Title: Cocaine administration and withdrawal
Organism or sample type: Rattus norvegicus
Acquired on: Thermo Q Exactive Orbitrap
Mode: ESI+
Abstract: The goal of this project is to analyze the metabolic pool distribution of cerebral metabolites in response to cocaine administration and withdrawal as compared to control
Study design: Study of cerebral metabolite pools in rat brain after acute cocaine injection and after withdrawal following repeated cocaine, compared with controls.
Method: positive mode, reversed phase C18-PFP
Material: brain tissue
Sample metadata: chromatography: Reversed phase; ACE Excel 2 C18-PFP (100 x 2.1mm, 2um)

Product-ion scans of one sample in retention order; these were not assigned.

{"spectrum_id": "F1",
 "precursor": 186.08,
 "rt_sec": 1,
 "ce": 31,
 "data": [[110.15,29],[120.08,14],[123.21,20],[142.99,22],[151.11,11],[157.10,13],[167.12,57],[168.54,58],[169.24,84],[170.03,100]]}

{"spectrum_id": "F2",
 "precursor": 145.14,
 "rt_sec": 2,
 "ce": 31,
 "data": [[85.11,88],[86.13,6],[98.20,4],[99.13,21],[102.09,4],[103.18,5],[126.01,5],[127.06,100]]}

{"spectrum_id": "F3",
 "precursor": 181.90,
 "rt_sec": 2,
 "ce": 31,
 "data": [[133.16,49],[134.16,100],[135.13,44],[136.14,6],[153.11,4],[154.11,5],[162.00,3],[163.26,18],[164.03,22],[165.04,4]]}

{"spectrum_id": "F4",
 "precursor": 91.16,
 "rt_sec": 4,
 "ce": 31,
 "data": [[73.08,100],[74.30,3],[75.26,2]]}

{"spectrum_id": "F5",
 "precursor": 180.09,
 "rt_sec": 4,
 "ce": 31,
 "data": [[132.13,7],[133.10,48],[134.11,57],[135.14,15],[146.94,4],[151.06,15],[152.13,16],[161.06,13],[162.01,43],[163.04,100]]}

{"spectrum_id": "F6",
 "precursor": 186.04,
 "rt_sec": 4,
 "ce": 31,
 "data": [[110.22,30],[120.13,13],[123.17,18],[139.11,11],[143.11,16],[157.12,14],[167.11,66],[168.26,35],[169.05,89],[170.05,100]]}

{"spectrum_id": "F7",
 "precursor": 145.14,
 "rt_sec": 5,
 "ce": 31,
 "data": [[85.14,82],[86.17,6],[98.16,3],[99.08,20],[102.06,4],[103.17,6],[127.05,100],[128.14,2]]}

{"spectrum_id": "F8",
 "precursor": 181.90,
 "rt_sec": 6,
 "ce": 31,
 "data": [[133.18,43],[134.18,100],[135.13,40],[136.15,7],[153.12,4],[154.15,4],[161.99,4],[163.16,11],[164.01,22],[165.13,3]]}

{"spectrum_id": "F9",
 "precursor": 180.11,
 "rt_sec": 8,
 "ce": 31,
 "data": [[132.09,4],[133.12,57],[134.14,72],[135.12,15],[138.19,4],[151.00,13],[152.19,16],[161.16,19],[162.04,40],[163.15,100]]}

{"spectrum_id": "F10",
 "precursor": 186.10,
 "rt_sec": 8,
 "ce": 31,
 "data": [[110.08,23],[120.03,10],[123.14,18],[139.21,10],[142.94,12],[151.14,11],[157.09,12],[167.11,52],[168.83,100],[170.01,82]]}

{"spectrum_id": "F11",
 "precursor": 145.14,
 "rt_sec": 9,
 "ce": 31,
 "data": [[85.14,76],[86.13,6],[98.22,4],[99.10,20],[102.08,4],[103.21,6],[126.01,4],[127.05,100]]}

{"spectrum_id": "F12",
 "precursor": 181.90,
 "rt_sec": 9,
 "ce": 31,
 "data": [[123.14,3],[133.17,50],[134.13,100],[135.11,40],[136.09,7],[153.13,4],[154.18,7],[163.09,12],[163.96,26],[165.15,3]]}

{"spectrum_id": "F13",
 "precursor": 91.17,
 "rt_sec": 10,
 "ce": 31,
 "data": [[72.17,5],[73.10,100]]}

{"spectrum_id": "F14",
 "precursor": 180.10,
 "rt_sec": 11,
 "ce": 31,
 "data": [[132.13,6],[133.10,52],[134.13,67],[135.20,16],[145.08,3],[151.06,12],[152.15,14],[161.06,11],[161.98,38],[163.06,100]]}

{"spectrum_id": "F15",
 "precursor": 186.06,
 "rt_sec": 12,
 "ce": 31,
 "data": [[104.18,10],[110.05,24],[120.11,11],[123.20,14],[139.13,10],[143.01,19],[167.06,46],[168.28,25],[169.03,79],[170.08,100]]}

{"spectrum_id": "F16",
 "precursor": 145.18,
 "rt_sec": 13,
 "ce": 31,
 "data": [[85.12,83],[86.11,4],[98.16,3],[99.09,19],[102.01,5],[103.13,6],[127.03,100]]}

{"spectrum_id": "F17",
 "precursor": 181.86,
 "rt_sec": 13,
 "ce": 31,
 "data": [[133.15,48],[134.15,100],[135.12,43],[136.13,5],[153.10,3],[154.14,5],[162.00,3],[163.25,17],[164.05,20],[165.07,3]]}

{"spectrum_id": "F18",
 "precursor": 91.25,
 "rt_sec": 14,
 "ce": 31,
 "data": [[73.10,100]]}

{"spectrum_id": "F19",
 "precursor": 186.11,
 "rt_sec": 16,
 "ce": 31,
 "data": [[110.14,20],[120.05,11],[123.17,17],[139.13,10],[143.00,18],[157.09,9],[167.12,45],[168.27,26],[169.05,69],[170.05,100]]}

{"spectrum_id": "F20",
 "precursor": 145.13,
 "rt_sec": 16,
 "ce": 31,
 "data": [[85.12,84],[86.21,6],[98.12,4],[99.10,18],[102.09,5],[103.21,5],[127.02,100]]}

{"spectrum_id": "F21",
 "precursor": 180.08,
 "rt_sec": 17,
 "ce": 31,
 "data": [[105.17,6],[132.35,8],[133.10,62],[134.13,69],[135.11,18],[151.03,17],[152.09,20],[161.10,16],[162.03,50],[163.06,100]]}

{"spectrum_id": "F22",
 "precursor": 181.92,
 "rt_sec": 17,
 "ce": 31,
 "data": [[133.09,46],[134.15,100],[135.14,44],[136.18,7],[153.12,4],[154.13,6],[162.09,4],[163.24,17],[164.04,27],[165.14,3]]}

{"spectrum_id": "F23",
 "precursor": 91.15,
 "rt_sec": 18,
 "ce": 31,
 "data": [[61.23,3],[63.16,4],[73.07,100],[75.10,2]]}

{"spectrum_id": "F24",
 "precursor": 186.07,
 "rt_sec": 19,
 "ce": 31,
 "data": [[110.12,24],[120.01,12],[123.24,19],[143.14,14],[151.05,15],[157.11,11],[167.10,62],[168.30,36],[169.06,82],[170.03,100]]}

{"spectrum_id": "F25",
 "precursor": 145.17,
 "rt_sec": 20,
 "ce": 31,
 "data": [[85.16,81],[86.20,5],[98.24,4],[99.11,22],[102.02,4],[103.21,6],[127.03,100]]}

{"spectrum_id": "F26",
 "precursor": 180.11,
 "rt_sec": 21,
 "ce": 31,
 "data": [[132.11,6],[133.13,58],[134.12,80],[135.14,18],[147.12,5],[151.02,12],[152.06,16],[161.17,16],[162.07,42],[163.08,100]]}

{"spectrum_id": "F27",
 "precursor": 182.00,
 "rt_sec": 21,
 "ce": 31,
 "data": [[105.14,3],[133.10,47],[134.13,100],[135.12,43],[136.20,6],[154.12,5],[162.07,4],[163.06,11],[163.98,32],[165.02,3]]}

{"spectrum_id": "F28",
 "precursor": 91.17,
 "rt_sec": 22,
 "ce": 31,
 "data": [[72.11,7],[73.10,100]]}

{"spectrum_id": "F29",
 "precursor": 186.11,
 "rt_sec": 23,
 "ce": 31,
 "data": [[110.08,33],[120.14,12],[123.10,21],[139.09,14],[143.12,14],[157.26,12],[167.09,57],[168.26,35],[169.06,99],[170.03,100]]}

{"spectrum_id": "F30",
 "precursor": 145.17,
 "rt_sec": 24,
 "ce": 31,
 "data": [[85.12,83],[86.18,6],[98.27,4],[99.18,20],[101.97,6],[103.18,6],[127.02,100]]}

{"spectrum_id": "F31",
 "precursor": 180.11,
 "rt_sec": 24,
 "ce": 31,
 "data": [[132.32,6],[133.15,48],[134.13,64],[135.09,18],[145.07,4],[151.01,9],[152.10,16],[161.08,14],[162.06,60],[163.08,100]]}

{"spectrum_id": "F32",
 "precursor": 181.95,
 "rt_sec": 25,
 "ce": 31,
 "data": [[133.16,49],[134.14,100],[135.11,42],[136.15,7],[153.10,3],[154.11,6],[162.04,4],[163.30,19],[164.03,26],[165.13,4]]}

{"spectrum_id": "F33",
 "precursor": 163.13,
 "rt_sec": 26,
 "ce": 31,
 "data": [[89.14,31],[101.16,7],[107.06,100],[117.08,17],[119.06,9],[132.00,18],[133.93,11],[135.08,7],[145.14,28],[145.96,39]]}

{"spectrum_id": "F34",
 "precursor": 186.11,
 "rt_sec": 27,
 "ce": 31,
 "data": [[110.10,28],[120.03,13],[123.19,21],[139.18,14],[142.88,20],[151.18,14],[167.06,62],[168.26,37],[169.04,100],[170.01,97]]}

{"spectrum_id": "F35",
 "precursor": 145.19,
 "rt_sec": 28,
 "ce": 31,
 "data": [[85.13,82],[86.19,5],[98.16,4],[99.08,21],[101.99,7],[103.16,6],[126.02,4],[127.03,100]]}

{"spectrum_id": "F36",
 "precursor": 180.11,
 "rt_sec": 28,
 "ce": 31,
 "data": [[105.11,5],[132.25,9],[133.16,57],[134.14,80],[135.12,23],[151.08,14],[152.15,18],[161.19,18],[162.02,49],[163.10,100]]}

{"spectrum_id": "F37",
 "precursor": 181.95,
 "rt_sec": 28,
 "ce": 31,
 "data": [[105.15,4],[133.17,49],[134.14,100],[135.11,42],[136.13,7],[153.22,3],[154.21,6],[162.08,3],[163.26,16],[163.98,39]]}

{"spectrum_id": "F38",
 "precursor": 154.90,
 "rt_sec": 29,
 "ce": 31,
 "data": [[93.15,29],[95.21,13],[109.14,42],[110.15,15],[113.20,9],[122.10,48],[126.09,8],[127.11,12],[135.97,54],[137.10,100]]}

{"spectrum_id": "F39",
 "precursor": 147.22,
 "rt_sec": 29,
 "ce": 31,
 "data": [[58.15,3],[72.17,48],[73.25,3],[75.15,26],[112.15,12],[129.15,100],[130.13,12]]}

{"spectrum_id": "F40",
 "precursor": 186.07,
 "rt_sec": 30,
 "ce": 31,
 "data": [[110.06,31],[120.04,10],[123.14,18],[139.14,14],[143.09,18],[157.07,15],[167.06,61],[168.23,28],[169.03,72],[170.11,100]]}

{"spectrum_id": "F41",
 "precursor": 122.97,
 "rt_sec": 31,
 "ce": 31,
 "data": [[57.15,13],[67.18,15],[79.10,36],[81.09,100],[94.23,13],[95.22,45],[105.07,5],[106.09,4],[113.99,10],[123.06,9]]}

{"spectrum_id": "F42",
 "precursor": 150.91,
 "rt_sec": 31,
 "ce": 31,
 "data": [[107.09,19],[109.20,4],[123.18,6],[132.91,100]]}

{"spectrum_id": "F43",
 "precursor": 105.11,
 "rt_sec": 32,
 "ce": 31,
 "data": [[87.14,100]]}

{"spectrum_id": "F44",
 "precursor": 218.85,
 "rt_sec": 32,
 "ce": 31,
 "data": [[200.89,100],[218.78,5]]}

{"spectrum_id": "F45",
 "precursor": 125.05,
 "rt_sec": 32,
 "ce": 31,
 "data": [[69.09,13],[81.10,34],[82.09,26],[85.07,41],[97.28,47],[98.18,18],[106.07,12],[107.20,38],[115.13,100],[115.74,22]]}

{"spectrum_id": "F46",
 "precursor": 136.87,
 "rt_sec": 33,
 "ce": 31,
 "data": [[81.18,3],[93.13,8],[95.08,10],[107.14,5],[108.04,14],[109.12,6],[116.10,3],[117.16,6],[117.99,100],[119.01,23]]}

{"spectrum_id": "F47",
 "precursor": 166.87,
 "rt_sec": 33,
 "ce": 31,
 "data": [[120.08,39],[121.09,39],[123.18,35],[124.19,21],[136.60,25],[138.05,13],[139.07,36],[148.18,30],[149.00,100],[157.54,18]]}

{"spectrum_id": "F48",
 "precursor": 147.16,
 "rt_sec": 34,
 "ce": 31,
 "data": [[129.27,9],[130.22,100]]}

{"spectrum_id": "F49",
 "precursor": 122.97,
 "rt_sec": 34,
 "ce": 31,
 "data": [[57.12,11],[67.16,9],[79.14,10],[81.08,100],[94.47,6],[95.24,34],[96.11,6],[103.03,5],[114.69,9],[122.95,21]]}

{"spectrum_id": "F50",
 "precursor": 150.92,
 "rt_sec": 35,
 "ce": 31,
 "data": [[93.08,4],[107.15,40],[109.03,9],[123.04,15],[127.10,3],[132.90,100]]}

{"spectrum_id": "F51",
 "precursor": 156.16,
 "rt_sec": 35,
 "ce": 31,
 "data": [[110.12,100],[111.08,2]]}

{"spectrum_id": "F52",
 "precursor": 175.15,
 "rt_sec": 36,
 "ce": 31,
 "data": [[60.13,51],[70.10,6],[112.06,6],[114.10,4],[116.11,54],[130.11,40],[140.12,3],[157.17,80],[158.10,100],[159.21,2]]}

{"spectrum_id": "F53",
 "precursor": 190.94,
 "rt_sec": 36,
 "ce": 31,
 "data": [[122.95,100]]}

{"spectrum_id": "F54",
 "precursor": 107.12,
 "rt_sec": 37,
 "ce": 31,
 "data": [[60.27,100],[61.10,35],[75.24,11],[79.01,7],[88.34,16],[98.66,19],[106.89,58]]}

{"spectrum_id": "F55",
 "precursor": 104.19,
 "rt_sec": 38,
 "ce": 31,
 "data": [[58.22,3],[60.20,100],[104.22,37]]}

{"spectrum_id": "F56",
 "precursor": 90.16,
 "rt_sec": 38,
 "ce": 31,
 "data": [[72.12,100]]}

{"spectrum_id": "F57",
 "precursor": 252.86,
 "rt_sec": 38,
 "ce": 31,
 "data": [[90.07,9],[126.06,9],[127.09,4],[128.04,4],[130.20,3],[234.12,100],[235.14,12]]}

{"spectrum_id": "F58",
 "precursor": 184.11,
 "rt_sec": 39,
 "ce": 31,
 "data": [[60.23,13],[71.17,2],[86.13,100],[87.21,4],[125.02,26],[166.12,3]]}

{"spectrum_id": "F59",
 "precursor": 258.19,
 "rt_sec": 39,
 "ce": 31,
 "data": [[104.16,100]]}

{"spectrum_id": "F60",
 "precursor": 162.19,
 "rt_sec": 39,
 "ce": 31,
 "data": [[60.15,100],[61.22,4],[85.14,7],[102.22,36],[103.10,100],[104.18,5]]}

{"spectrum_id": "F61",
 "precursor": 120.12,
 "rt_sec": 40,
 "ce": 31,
 "data": [[74.11,99],[102.06,100]]}

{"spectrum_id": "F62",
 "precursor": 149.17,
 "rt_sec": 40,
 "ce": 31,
 "data": [[102.08,21],[103.08,2],[130.08,100],[131.06,15]]}

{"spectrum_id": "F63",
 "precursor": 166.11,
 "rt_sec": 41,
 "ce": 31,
 "data": [[56.12,7],[74.12,39],[75.09,100],[102.04,5],[120.06,3],[131.12,7],[147.94,8],[149.04,81]]}

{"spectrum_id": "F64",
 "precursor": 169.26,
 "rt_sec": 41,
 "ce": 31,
 "data": [[56.20,7],[74.09,39],[77.13,12],[78.09,100],[102.14,3],[123.12,4],[134.14,6],[141.12,3],[150.99,27],[152.05,79]]}

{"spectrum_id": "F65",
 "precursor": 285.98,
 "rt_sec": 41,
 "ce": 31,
 "data": [[90.15,2],[268.03,100]]}

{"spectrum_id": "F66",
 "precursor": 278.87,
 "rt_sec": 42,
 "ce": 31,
 "data": [[181.12,2],[204.74,4],[260.91,100]]}

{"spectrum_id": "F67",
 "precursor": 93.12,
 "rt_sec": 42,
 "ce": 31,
 "data": [[57.12,7],[75.22,100]]}

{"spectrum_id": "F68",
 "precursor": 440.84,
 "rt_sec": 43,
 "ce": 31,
 "data": [[224.88,4],[261.02,81],[278.33,11],[278.93,55],[324.96,29],[342.02,5],[342.84,8],[387.00,3],[422.85,100]]}

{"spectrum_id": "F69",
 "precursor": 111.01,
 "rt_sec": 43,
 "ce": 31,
 "data": [[55.16,14],[67.10,19],[69.17,64],[81.09,7],[82.16,16],[83.15,100],[93.10,72],[94.17,16],[101.22,8],[111.16,14]]}

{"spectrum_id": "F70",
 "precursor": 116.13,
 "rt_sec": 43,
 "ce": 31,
 "data": [[70.12,100]]}

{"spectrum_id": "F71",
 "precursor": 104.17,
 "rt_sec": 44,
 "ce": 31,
 "data": [[58.10,16],[86.14,100]]}

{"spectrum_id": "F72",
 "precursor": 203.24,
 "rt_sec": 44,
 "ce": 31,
 "data": [[70.12,5],[88.13,36],[115.26,6],[116.13,52],[117.17,3],[133.13,6],[158.15,100],[159.18,7],[172.17,13],[185.08,5]]}

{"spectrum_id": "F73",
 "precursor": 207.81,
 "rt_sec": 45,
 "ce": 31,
 "data": [[88.15,100],[109.16,59],[133.13,33],[134.19,23],[151.17,17],[162.01,24],[164.22,27],[179.07,16],[189.11,62],[190.08,76]]}

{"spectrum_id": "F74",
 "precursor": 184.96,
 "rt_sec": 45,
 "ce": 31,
 "data": [[75.11,5],[86.20,3],[93.05,100],[110.18,14],[138.05,2],[139.16,8],[156.07,3],[157.18,5],[166.10,3],[167.07,22]]}

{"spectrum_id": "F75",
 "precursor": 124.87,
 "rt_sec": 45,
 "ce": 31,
 "data": [[57.30,14],[68.07,31],[81.13,51],[82.15,74],[83.30,18],[96.09,34],[97.18,96],[106.11,47],[107.18,100],[125.07,18]]}

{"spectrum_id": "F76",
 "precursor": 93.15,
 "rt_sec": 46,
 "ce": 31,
 "data": [[57.12,8],[75.07,100]]}

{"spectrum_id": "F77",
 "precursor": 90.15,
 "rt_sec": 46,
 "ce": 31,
 "data": [[61.33,5],[62.03,7],[72.15,100],[73.21,6]]}

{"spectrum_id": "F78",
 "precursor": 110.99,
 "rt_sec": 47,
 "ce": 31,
 "data": [[55.22,10],[67.18,14],[68.21,11],[69.22,49],[82.46,27],[83.10,100],[93.14,100],[94.13,11],[101.23,27],[111.10,23]]}

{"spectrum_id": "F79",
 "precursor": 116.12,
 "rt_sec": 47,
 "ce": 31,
 "data": [[70.10,100]]}

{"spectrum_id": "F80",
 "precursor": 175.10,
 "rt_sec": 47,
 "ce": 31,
 "data": [[70.11,5],[112.07,100],[115.16,3],[116.17,2],[129.04,80],[130.13,3],[157.05,26],[158.14,3]]}

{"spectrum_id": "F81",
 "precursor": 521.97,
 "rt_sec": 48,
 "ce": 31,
 "data": [[324.88,69],[342.88,8],[485.95,25],[486.78,100],[504.63,13]]}

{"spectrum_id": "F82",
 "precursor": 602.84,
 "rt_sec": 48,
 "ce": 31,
 "data": [[261.10,8],[324.32,7],[325.05,60],[342.66,11],[422.81,11],[485.67,12],[486.74,100],[504.59,36],[584.35,8],[584.99,21]]}

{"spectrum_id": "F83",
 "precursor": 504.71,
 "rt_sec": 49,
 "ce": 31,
 "data": [[237.13,13],[325.02,100],[337.12,19],[406.00,53],[441.37,11],[443.73,13],[461.03,16],[482.87,11],[486.68,48],[487.34,15]]}

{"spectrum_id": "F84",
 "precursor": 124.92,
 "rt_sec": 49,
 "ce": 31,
 "data": [[68.11,14],[69.18,26],[79.09,24],[81.16,37],[82.15,22],[96.06,23],[97.16,69],[106.14,28],[107.10,100],[108.04,16]]}

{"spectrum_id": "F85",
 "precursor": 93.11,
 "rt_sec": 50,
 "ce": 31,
 "data": [[57.14,8],[75.17,100]]}

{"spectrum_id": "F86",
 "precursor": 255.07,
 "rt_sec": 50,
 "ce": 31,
 "data": [[123.16,100]]}

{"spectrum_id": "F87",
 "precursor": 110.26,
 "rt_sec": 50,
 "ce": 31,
 "data": [[67.19,5],[82.11,4],[83.06,4],[93.11,100]]}

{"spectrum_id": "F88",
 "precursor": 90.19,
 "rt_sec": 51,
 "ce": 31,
 "data": [[60.93,5],[61.91,51],[72.17,100]]}

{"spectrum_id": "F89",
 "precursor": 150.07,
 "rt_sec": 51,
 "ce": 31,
 "data": [[90.15,17],[93.23,12],[103.19,35],[121.04,15],[122.25,20],[123.16,17],[131.04,60],[132.08,100],[133.10,71],[150.18,93]]}

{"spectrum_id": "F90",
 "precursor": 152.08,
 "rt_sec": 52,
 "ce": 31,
 "data": [[93.11,11],[107.12,100],[108.21,14],[109.22,18],[121.15,26],[123.09,32],[124.14,7],[133.15,26],[134.27,13],[135.09,53]]}

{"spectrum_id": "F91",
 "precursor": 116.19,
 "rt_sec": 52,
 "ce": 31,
 "data": [[70.12,100],[98.17,2]]}

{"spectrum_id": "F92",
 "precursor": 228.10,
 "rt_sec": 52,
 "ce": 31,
 "data": [[110.13,12],[156.11,100],[157.13,3],[182.09,97],[183.20,3],[210.03,91],[211.12,3]]}

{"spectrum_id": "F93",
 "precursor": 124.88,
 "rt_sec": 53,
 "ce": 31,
 "data": [[68.12,9],[69.12,9],[79.15,11],[81.15,24],[82.05,12],[96.17,13],[97.16,58],[106.06,20],[107.10,100],[108.17,7]]}

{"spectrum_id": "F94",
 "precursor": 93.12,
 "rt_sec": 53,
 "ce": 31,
 "data": [[57.14,7],[75.18,100]]}

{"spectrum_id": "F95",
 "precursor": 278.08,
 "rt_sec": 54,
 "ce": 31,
 "data": [[260.11,100]]}

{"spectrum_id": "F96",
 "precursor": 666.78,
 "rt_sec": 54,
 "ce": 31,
 "data": [[249.05,19],[324.64,16],[476.01,6],[486.51,16],[567.83,100],[572.73,15],[593.48,9],[611.29,8],[630.53,6],[649.21,14]]}

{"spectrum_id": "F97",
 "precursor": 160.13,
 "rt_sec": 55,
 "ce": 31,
 "data": [[55.18,2],[60.11,74],[83.03,7],[101.04,100],[102.08,3]]}

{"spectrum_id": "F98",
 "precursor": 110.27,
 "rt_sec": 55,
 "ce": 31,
 "data": [[67.16,10],[68.24,10],[81.26,7],[82.20,9],[83.12,11],[92.41,13],[93.15,100],[95.10,2],[110.15,2]]}

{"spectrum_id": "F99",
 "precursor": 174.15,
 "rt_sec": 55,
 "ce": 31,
 "data": [[70.12,6],[112.06,5],[114.08,100],[154.95,2],[155.80,15]]}

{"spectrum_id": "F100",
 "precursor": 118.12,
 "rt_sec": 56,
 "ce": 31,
 "data": [[72.11,100]]}
